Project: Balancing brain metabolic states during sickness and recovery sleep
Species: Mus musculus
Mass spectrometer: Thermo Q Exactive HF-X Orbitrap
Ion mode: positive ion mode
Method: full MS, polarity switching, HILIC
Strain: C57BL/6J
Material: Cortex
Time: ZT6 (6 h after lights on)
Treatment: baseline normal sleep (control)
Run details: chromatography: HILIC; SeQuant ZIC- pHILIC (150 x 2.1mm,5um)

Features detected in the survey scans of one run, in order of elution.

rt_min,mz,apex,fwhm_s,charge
1.56,104.0620,1.9e6,14,-
1.56,250.1801,1.7e6,9,-
1.56,111.0440,1.7e6,17,-
1.56,415.1465,1.6e6,13,1
1.56,242.2113,1.6e6,11,-
1.56,83.0490,1.2e6,23,-
1.56,115.0542,1.1e6,18,-
1.56,72.0431,1.1e6,16,-
1.56,119.0963,1.1e6,13,-
1.56,221.1170,1.1e6,16,-
1.56,249.2573,8.3e5,25,-
1.56,235.1691,7.9e5,21,-
1.56,108.3096,7.2e5,13,-
1.56,119.0754,6.7e5,16,-
1.56,238.9408,6.1e5,18,-
1.56,415.3412,5.7e5,11,-
1.56,650.4382,5.4e5,11,-
1.57,105.0698,4.0e6,17,-
1.57,297.2899,3.2e6,18,1
1.57,228.2320,3.0e6,17,-
1.57,642.6024,2.9e6,19,-
1.57,348.3104,2.5e6,16,-
1.57,565.5657,2.1e6,14,-
1.57,103.0541,1.9e6,14,-
1.57,316.2843,1.9e6,14,-
1.57,198.1851,1.7e6,16,-
1.57,285.2905,1.6e6,12,-
1.57,284.3126,1.6e6,16,-
1.57,387.1799,1.6e6,12,-
1.57,194.1120,1.5e6,11,-
1.57,254.2476,1.5e6,14,-
1.57,298.3101,1.4e6,19,-
1.57,798.5313,1.4e6,16,-
1.57,287.3042,1.4e6,13,-
1.57,511.5194,1.3e6,12,-
1.57,256.2272,1.2e6,12,-
1.57,93.0698,1.2e6,21,-
1.57,313.3288,1.1e6,21,-
1.57,347.2899,1.1e6,11,-
1.57,141.8937,1.0e6,17,-
1.57,553.5659,9.8e5,11,-
1.57,344.3268,9.6e5,22,-
1.57,211.1691,9.0e5,12,-
1.57,137.0961,7.5e5,22,-
1.57,268.2714,7.3e5,27,-
1.57,171.1378,5.1e5,7,-
1.59,284.3018,5.8e6,14,-
1.59,244.1905,5.0e6,9,1
1.59,243.1828,4.5e6,12,-
1.59,192.1149,3.8e6,11,-
1.59,296.2581,2.8e6,19,-
1.59,415.2827,2.1e6,13,-
1.59,123.0803,2.1e6,13,-
1.59,458.2340,1.9e6,18,-
1.59,312.2529,1.8e6,11,-
1.59,622.4072,1.7e6,10,-
1.59,703.5736,1.7e6,15,-
1.59,530.3237,1.3e6,15,-
1.59,123.1167,1.3e6,23,-
1.59,285.3380,1.2e6,23,-
1.59,285.2606,1.2e6,17,-
1.59,260.1856,1.1e6,12,-
1.59,115.0753,1.1e6,35,-
1.59,99.0440,9.6e5,18,-
1.59,212.2007,8.1e5,19,-
1.59,131.0855,7.4e5,11,-
1.59,145.1011,7.0e5,20,-
1.59,536.2111,7.0e5,20,-
1.59,181.1586,6.4e5,17,-
1.59,233.1533,5.7e5,12,-
1.61,200.2008,3.7e6,12,1
1.61,268.1903,3.3e6,13,1
1.61,415.1414,3.0e6,18,-
1.61,484.2302,2.6e6,9,-
1.61,125.0960,1.4e6,20,-
1.61,299.1485,1.3e6,10,-
1.61,109.0647,1.1e6,22,-
1.61,276.2320,1.1e6,17,-
1.61,121.1011,1.0e6,19,-
1.61,714.6039,9.0e5,22,-
1.61,314.2686,8.3e5,6,-
1.61,432.2607,6.3e5,6,-
1.61,267.1592,6.2e5,12,-
1.61,214.2163,5.4e5,15,-
1.63,188.1644,2.9e6,10,-
1.63,284.2797,2.3e6,12,-
1.63,464.3133,2.2e6,13,1
1.63,594.3758,1.8e6,15,1
1.63,200.1644,1.7e6,11,-
1.63,415.2321,1.4e6,6,-
1.63,139.1117,1.1e6,28,-
1.63,151.1116,1.1e6,18,-
1.63,193.1587,9.7e5,16,-
1.63,636.3864,9.6e5,15,-
1.63,95.0491,9.2e5,21,-
1.63,620.3914,8.9e5,9,-
1.63,279.2315,7.4e5,8,-
1.63,614.5712,6.9e5,10,-
1.63,676.4175,6.2e5,12,-
1.63,316.1754,6.2e5,8,-
1.63,460.2683,6.1e5,11,-
1.63,175.1480,6.0e5,16,-
1.63,241.1545,5.8e5,10,-
1.63,211.1328,5.4e5,10,-
1.63,172.1694,5.0e5,11,-
1.63,151.0753,4.9e5,7,-
1.63,205.1221,4.0e5,10,-
1.65,284.3061,5.6e6,14,-
1.65,502.2921,4.0e6,11,1
1.65,284.3086,3.5e6,20,-
1.65,482.3233,2.8e6,12,1
1.65,214.1800,2.5e6,10,-
1.65,216.0688,2.2e6,7,-
1.65,230.2113,2.1e6,9,-
1.65,580.3602,2.1e6,13,-
1.65,204.0689,2.0e6,4,-
1.65,155.1065,1.6e6,25,-
1.65,280.2634,1.5e6,25,-
1.65,97.0647,1.3e6,17,-
1.65,256.2965,8.2e5,16,-
1.65,230.1751,8.0e5,8,-
1.65,242.2477,7.9e5,19,-
1.65,229.1433,6.7e5,10,-
1.65,161.0960,6.2e5,26,-
1.65,184.1695,6.2e5,16,-
1.65,239.1275,6.1e5,10,-
1.65,623.4104,6.0e5,11,-
1.65,267.1222,5.4e5,7,-
1.65,459.2375,5.2e5,9,-
1.65,81.0334,5.0e5,10,-
1.67,284.2574,5.8e6,22,-
1.67,480.3078,3.0e6,12,1
1.67,466.3287,9.8e5,11,-
1.67,292.1751,7.9e5,12,-
1.67,193.1222,7.0e5,18,-
1.69,426.3572,5.2e6,10,-
1.69,448.3414,1.5e6,11,-
1.69,284.3211,1.3e6,19,-
1.69,169.0858,1.3e6,13,-
1.69,212.1643,9.8e5,9,-
1.69,438.2975,9.6e5,11,-
1.69,290.1593,7.9e5,11,-
1.69,432.2798,7.6e5,4,-
1.69,195.1379,6.7e5,13,-
1.69,191.1063,5.3e5,10,-
1.70,550.3861,1.8e6,10,-
1.70,186.1488,1.2e6,13,-
1.70,179.1065,6.4e5,15,-
1.70,424.3413,5.8e5,7,-
1.70,169.1222,5.0e5,18,-
1.72,544.3390,5.4e6,9,1
1.72,359.2171,3.7e6,7,-
1.72,568.3391,2.7e6,10,1
1.72,220.1095,2.3e6,7,-
1.72,122.0963,1.7e6,9,-
1.72,183.1015,1.1e6,10,-
1.72,388.2537,7.7e5,7,-
1.72,260.1490,6.3e5,10,-
1.72,704.5772,4.8e5,4,-
1.72,383.3151,4.7e5,13,-
1.74,206.1749,2.7e6,9,-
1.74,360.0601,2.2e6,7,-
1.74,427.3607,1.7e6,12,-
1.74,344.2273,1.1e6,6,-
1.74,215.1640,9.9e5,32,-
1.74,141.0909,8.2e5,20,-
1.74,232.1904,7.5e5,11,-
1.74,260.2219,5.8e5,10,-
1.76,520.3393,2.7e6,7,1
1.76,398.3257,2.6e6,7,-
1.76,256.1306,1.4e6,6,-
1.76,158.1174,8.2e5,9,-
1.76,108.0806,5.5e5,13,-
1.76,480.3442,5.4e5,6,-
1.76,546.3547,5.1e5,7,-
1.78,494.3232,2.8e6,7,-
1.78,184.0732,2.2e6,27,-
1.78,185.1283,2.1e6,6,-
1.78,300.2011,1.8e6,4,-
1.78,346.2219,1.5e6,6,-
1.78,202.0529,1.3e6,8,-
1.78,124.0830,1.2e6,6,-
1.78,253.1543,7.5e5,9,-
1.80,239.1485,4.2e6,4,-
1.80,156.1382,2.4e6,16,-
1.80,245.1380,2.4e6,4,-
1.80,370.2944,2.0e6,4,-
1.80,176.1280,1.7e6,4,-
1.80,240.2319,1.6e6,7,-
1.80,227.1276,1.6e6,4,-
1.80,238.1200,1.0e6,4,-
1.80,209.1171,9.7e5,13,-
1.80,116.1069,9.2e5,6,-
1.80,482.3601,8.0e5,4,-
1.80,313.1753,7.5e5,4,-
1.80,165.1133,6.7e5,10,-
1.80,193.1334,6.4e5,16,-
1.80,167.0702,6.0e5,7,-
1.80,207.1015,5.7e5,13,-
1.80,210.1487,5.2e5,10,-
